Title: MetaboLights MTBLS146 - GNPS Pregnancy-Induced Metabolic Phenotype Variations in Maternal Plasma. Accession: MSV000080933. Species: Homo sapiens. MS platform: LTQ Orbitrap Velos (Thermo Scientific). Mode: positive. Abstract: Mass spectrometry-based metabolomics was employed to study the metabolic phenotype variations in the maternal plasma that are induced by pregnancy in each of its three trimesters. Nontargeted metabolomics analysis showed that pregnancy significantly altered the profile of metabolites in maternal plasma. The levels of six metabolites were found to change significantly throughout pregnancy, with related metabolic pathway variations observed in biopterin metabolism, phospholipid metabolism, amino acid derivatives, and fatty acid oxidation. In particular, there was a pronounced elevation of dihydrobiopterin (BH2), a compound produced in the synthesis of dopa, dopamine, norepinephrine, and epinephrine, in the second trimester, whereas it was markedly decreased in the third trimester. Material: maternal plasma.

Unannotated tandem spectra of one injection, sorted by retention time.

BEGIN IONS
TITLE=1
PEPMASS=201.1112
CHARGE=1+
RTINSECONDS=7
101.139 5
111.079 27
129.062 97
147.040 5
155.040 3
157.093 4
165.119 3
168.979 13
173.114 3
183.115 100
END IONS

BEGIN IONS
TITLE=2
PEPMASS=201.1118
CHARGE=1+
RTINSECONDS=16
101.093 3
111.095 32
129.069 99
147.027 7
153.069 2
154.990 2
157.007 2
165.143 2
169.014 13
173.022 3
183.116 100
END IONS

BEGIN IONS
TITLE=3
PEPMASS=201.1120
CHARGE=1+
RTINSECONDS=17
101.138 4
111.095 30
129.093 99
147.064 8
155.035 3
157.004 3
165.154 2
169.006 15
173.068 4
183.110 100
END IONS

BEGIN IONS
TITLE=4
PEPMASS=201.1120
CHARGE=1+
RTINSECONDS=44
101.119 4
111.120 29
129.103 98
147.051 7
155.032 2
157.067 3
165.115 3
169.030 14
173.074 4
183.116 100
END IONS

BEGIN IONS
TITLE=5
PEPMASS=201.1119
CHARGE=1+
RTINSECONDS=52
111.108 29
129.104 93
147.117 8
155.039 3
169.035 16
173.173 3
183.088 100
END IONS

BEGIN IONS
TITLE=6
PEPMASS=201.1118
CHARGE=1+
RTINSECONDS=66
101.130 4
111.100 28
129.102 96
147.112 7
155.015 3
157.061 3
165.084 2
169.002 15
173.055 4
183.116 100
END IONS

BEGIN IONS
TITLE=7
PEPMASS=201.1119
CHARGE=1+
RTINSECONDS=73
111.105 29
129.101 99
147.147 6
155.055 3
165.135 2
169.051 15
173.138 3
183.136 100
END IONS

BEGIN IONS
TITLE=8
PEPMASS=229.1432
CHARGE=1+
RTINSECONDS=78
101.127 3
111.079 6
129.103 36
141.166 4
147.072 45
193.109 11
196.977 2
211.131 100
END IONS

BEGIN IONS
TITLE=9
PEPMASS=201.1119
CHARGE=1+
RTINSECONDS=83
101.110 4
111.093 28
129.064 100
147.093 7
155.053 3
157.001 2
165.121 2
168.984 10
173.064 2
183.079 95
END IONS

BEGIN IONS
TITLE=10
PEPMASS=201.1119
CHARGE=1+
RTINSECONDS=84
101.127 4
111.104 27
129.077 99
147.065 7
155.015 2
165.140 2
169.039 10
173.108 3
183.096 100
END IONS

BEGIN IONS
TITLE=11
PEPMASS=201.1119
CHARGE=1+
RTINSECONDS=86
101.109 5
111.074 29
129.072 100
147.077 7
153.174 2
155.045 2
165.142 2
169.070 12
173.034 3
183.104 99
END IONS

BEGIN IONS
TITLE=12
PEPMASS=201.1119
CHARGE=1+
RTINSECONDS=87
101.134 4
111.128 31
129.076 100
147.083 7
153.160 2
155.052 3
165.113 2
168.993 10
173.052 2
183.107 98
END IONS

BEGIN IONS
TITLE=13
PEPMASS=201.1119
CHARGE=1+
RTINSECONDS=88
101.128 4
111.110 31
129.070 98
147.074 7
155.067 4
165.090 3
169.038 13
173.109 3
183.136 100
END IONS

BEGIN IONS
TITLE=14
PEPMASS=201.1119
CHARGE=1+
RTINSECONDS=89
101.123 4
111.116 26
129.097 93
147.081 6
153.128 2
154.980 5
157.006 2
165.138 2
168.990 9
173.052 2
183.119 100
END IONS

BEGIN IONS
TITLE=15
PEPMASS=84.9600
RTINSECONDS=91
55.008 8
56.988 100
63.041 4
66.991 86
68.955 4
END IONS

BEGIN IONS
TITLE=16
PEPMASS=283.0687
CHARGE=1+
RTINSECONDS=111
141.078 7
152.986 41
157.130 4
164.983 5
207.167 2
214.823 25
217.186 17
219.202 12
223.016 6
224.888 10
239.113 100
240.189 5
245.059 9
246.970 11
END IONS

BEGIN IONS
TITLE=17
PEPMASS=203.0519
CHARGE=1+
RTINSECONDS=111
83.031 11
143.006 100
159.197 3
185.088 13
END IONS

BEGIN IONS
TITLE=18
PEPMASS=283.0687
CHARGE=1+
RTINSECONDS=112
141.040 3
152.944 41
157.207 3
164.928 2
214.815 11
217.115 14
219.099 12
222.947 7
224.874 7
239.080 100
240.102 4
244.930 6
246.970 8
END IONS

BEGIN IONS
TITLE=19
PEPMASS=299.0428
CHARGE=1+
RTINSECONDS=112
112.995 7
115.019 8
130.131 11
145.186 6
177.015 7
180.965 38
182.953 8
201.073 6
203.047 8
217.096 10
230.891 100
235.097 10
238.938 51
239.917 10
240.897 49
242.167 5
252.957 5
255.136 5
256.043 6
261.001 32
263.075 36
281.163 8
END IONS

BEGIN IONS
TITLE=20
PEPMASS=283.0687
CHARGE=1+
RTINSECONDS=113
140.937 7
152.999 36
154.054 2
157.138 3
165.018 5
207.125 3
214.949 8
217.156 17
219.103 13
223.037 14
224.971 14
239.119 100
240.052 9
245.053 9
247.030 9
251.145 2
265.254 4
END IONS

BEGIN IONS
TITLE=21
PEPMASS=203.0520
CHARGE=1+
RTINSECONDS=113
113.154 14
143.020 100
167.122 2
170.954 4
175.002 4
183.101 8
185.089 44
188.051 4
END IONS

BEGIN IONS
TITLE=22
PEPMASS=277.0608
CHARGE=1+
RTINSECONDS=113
97.007 21
113.012 7
131.155 6
146.989 19
151.091 5
157.181 9
168.028 5
169.135 14
175.169 11
187.109 4
190.148 7
201.902 5
208.928 16
211.051 13
216.932 19
220.199 4
231.134 10
232.286 18
233.102 31
238.981 19
240.986 12
259.191 100
END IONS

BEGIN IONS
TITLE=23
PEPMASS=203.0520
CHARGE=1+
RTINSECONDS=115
143.028 100
158.208 12
174.991 4
183.125 7
185.099 37
186.187 6
END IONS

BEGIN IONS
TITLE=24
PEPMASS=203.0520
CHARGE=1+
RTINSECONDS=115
82.973 6
113.122 8
143.136 100
146.151 3
157.142 3
160.194 2
172.152 24
175.157 4
185.062 84
END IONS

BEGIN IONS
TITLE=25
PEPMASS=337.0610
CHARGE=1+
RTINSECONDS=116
132.050 8
138.087 7
146.053 5
160.059 3
175.061 26
178.034 4
203.093 100
204.027 69
213.104 3
217.107 64
221.070 10
233.078 19
235.066 3
247.116 91
261.099 2
275.145 7
277.133 4
279.129 63
291.131 14
293.110 12
319.154 3
END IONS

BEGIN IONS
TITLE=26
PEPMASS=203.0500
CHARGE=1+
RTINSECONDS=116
70.100 7
71.085 4
83.100 10
113.067 8
117.003 2
133.129 29
143.148 72
158.148 100
159.177 5
160.110 4
171.040 2
172.097 92
185.170 41
END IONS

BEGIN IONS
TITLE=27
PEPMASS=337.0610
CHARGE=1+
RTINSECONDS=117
132.070 9
138.102 7
146.033 5
160.099 3
175.070 24
178.000 4
203.100 100
204.026 74
213.184 4
217.082 65
221.108 12
233.062 21
235.113 4
247.113 95
261.106 2
275.138 7
277.085 4
278.170 2
279.115 68
291.113 16
293.150 12
319.213 3
END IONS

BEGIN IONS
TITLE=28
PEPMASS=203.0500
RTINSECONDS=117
88.106 36
115.118 24
116.138 55
143.081 18
158.108 83
172.063 100
175.033 3
185.126 17
END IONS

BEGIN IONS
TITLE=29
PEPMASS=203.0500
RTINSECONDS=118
115.121 23
132.153 2
133.125 26
143.133 17
159.075 3
172.133 100
185.180 15
END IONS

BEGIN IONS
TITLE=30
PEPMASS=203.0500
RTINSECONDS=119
83.107 2
88.079 28
116.038 51
125.150 3
132.155 2
133.128 32
143.125 18
172.091 100
185.099 16
186.174 4
END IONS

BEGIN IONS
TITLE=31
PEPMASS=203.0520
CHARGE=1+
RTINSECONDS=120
88.067 37
100.105 49
115.126 25
116.077 52
132.076 4
133.123 38
143.131 23
146.145 2
158.180 63
159.147 8
167.146 2
172.186 100
175.135 3
185.154 45
188.040 2
END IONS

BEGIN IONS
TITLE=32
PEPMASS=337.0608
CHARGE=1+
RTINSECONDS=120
132.027 8
138.078 7
146.092 5
160.076 4
175.056 23
178.008 4
203.094 100
204.015 74
205.066 3
217.060 63
221.076 11
233.081 21
235.100 3
247.098 88
248.106 3
275.135 7
277.100 3
278.146 2
279.119 64
291.089 13
293.173 12
319.053 3
END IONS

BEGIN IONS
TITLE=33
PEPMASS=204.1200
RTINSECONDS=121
60.107 14
85.055 100
144.099 6
145.035 89
END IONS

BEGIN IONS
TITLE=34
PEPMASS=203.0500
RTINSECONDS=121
82.941 2
88.121 27
100.069 84
115.146 21
126.014 28
128.077 3
141.079 3
143.162 39
158.097 68
160.153 2
161.930 2
172.086 100
172.823 3
175.134 6
185.129 80
186.068 21
END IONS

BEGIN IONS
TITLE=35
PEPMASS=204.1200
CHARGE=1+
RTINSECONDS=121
60.080 14
85.050 100
144.091 7
145.036 87
END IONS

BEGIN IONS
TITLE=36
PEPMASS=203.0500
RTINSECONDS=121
70.064 7
72.075 3
83.102 5
88.121 20
113.078 5
115.120 19
116.085 36
125.157 31
126.155 39
133.088 37
142.001 4
143.010 53
146.112 3
158.156 45
159.117 7
172.157 100
185.070 87
186.198 13
END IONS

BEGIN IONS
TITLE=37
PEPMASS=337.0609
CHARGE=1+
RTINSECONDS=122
132.025 7
138.072 7
146.062 4
160.081 4
175.056 24
178.072 4
203.084 100
204.004 72
213.069 3
217.082 64
221.086 11
233.128 19
235.166 3
247.126 89
248.113 3
275.147 6
277.140 3
278.134 3
279.138 63
291.108 16
293.159 11
319.034 3
END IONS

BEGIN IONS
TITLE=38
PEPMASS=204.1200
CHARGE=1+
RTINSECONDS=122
60.089 15
85.069 100
144.171 6
145.052 89
END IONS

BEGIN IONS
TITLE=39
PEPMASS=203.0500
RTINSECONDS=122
72.063 7
83.008 5
113.071 14
115.154 20
116.093 46
125.143 25
128.996 4
133.146 30
143.070 86
146.173 3
156.989 2
158.187 41
161.165 3
170.994 3
172.191 79
185.049 100
186.150 28
END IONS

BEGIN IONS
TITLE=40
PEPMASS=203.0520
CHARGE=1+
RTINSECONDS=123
115.122 10
116.090 40
125.072 31
132.151 4
139.184 5
143.140 100
146.036 8
157.150 7
158.204 72
160.177 7
172.181 68
173.034 6
185.199 97
186.146 22
187.018 3
END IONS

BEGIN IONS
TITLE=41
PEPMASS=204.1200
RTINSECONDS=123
60.084 14
85.068 100
144.150 7
145.074 91
END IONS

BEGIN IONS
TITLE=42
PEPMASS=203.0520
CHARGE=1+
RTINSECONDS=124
100.111 49
112.998 9
116.106 39
116.969 2
125.152 32
128.025 4
130.150 4
133.142 21
140.934 3
143.061 100
145.903 3
172.163 67
175.073 7
185.058 96
186.177 27
END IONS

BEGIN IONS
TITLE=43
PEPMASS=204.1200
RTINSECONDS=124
60.116 14
85.059 100
144.163 6
145.060 87
END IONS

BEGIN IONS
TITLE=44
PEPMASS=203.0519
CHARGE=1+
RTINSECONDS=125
83.011 13
88.100 18
116.092 37
139.956 3
141.095 5
143.015 100
158.098 51
159.069 10
167.165 4
172.145 99
174.215 7
185.109 81
186.213 16
188.068 3
END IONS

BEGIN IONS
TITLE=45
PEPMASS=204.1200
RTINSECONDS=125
60.162 14
85.071 100
144.122 7
145.088 84
END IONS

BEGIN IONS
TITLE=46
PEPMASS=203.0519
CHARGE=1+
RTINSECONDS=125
100.120 65
113.045 11
126.115 9
133.153 18
143.162 96
150.049 3
158.162 78
159.133 3
160.082 17
165.156 3
175.032 17
185.112 100
186.159 7
END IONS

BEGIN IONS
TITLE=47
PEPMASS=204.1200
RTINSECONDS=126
60.091 13
85.071 100
144.143 7
145.039 89
END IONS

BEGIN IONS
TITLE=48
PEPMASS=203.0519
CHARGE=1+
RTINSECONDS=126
70.088 8
83.025 13
85.057 9
115.106 6
116.092 29
125.123 36
126.155 16
131.999 4
133.154 15
141.108 4
143.022 89
158.035 56
160.152 7
167.035 4
172.169 45
173.125 3
175.201 13
185.099 100
186.126 27
188.029 5
END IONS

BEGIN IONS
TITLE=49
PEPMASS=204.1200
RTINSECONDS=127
60.082 14
85.076 100
144.146 7
145.004 82
END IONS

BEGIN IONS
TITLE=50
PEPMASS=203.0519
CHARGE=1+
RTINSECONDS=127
70.072 10
85.109 3
116.118 21
126.039 10
133.127 12
143.115 59
146.020 5
160.028 5
172.212 49
175.099 4
185.188 100
186.126 14
END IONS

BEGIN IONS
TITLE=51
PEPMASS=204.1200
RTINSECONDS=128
60.087 15
85.052 100
144.145 7
145.042 89
END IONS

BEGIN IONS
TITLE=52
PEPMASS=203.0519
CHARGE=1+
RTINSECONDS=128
83.112 2
113.149 4
125.148 27
126.157 33
136.930 3
143.157 100
158.187 36
175.178 10
183.174 5
185.126 65
186.047 13
END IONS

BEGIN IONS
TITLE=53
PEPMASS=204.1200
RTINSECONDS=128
60.083 15
85.068 100
144.148 6
145.058 88
END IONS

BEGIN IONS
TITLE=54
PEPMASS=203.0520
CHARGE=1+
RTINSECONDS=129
83.037 3
100.124 66
101.077 3
113.079 4
114.106 5
116.081 46
125.158 13
133.163 23
143.164 86
146.023 3
158.207 64
167.204 12
172.215 100
175.050 13
185.111 99
186.201 34
END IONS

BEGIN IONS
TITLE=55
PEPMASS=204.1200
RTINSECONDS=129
85.049 100
144.116 6
145.059 90
END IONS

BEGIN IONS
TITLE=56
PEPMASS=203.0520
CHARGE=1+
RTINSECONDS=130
70.100 6
113.153 12
116.112 88
132.049 4
143.038 74
144.005 8
146.876 15
158.176 69
159.146 7
172.024 80
175.176 12
185.102 100
186.079 14
END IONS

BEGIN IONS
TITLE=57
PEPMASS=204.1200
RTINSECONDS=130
60.081 14
85.068 100
144.090 6
145.039 87
END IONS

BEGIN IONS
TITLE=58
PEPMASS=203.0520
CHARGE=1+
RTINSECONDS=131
62.089 3
100.118 57
113.150 3
115.114 26
116.148 76
125.149 47
133.141 40
141.124 3
143.087 63
145.053 5
146.072 10
147.157 2
158.173 57
159.182 14
172.067 66
175.208 17
183.100 4
185.118 100
186.236 17
END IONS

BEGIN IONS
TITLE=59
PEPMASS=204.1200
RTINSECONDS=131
60.098 15
85.067 100
144.129 7
145.028 86
END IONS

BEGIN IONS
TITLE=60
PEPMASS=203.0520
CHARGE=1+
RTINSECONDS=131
85.994 4
100.115 77
125.147 23
126.160 32
131.050 5
132.125 4
142.998 30
146.065 3
147.027 7
158.129 62
160.092 3
172.092 47
175.114 11
177.078 6
185.191 100
186.210 21
END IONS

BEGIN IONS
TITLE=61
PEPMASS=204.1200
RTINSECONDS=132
60.112 14
85.099 100
144.154 7
145.071 94
END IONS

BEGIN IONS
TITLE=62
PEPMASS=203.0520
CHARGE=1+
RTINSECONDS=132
100.128 60
115.126 17
128.162 3
132.078 4
133.161 17
143.088 51
145.009 4
146.109 7
157.069 6
158.070 32
159.132 7
160.033 3
171.193 5
172.182 94
175.123 13
184.181 4
185.083 100
186.185 17
END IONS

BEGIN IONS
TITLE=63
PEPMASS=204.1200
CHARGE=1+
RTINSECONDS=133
85.051 100
144.148 7
145.063 91
END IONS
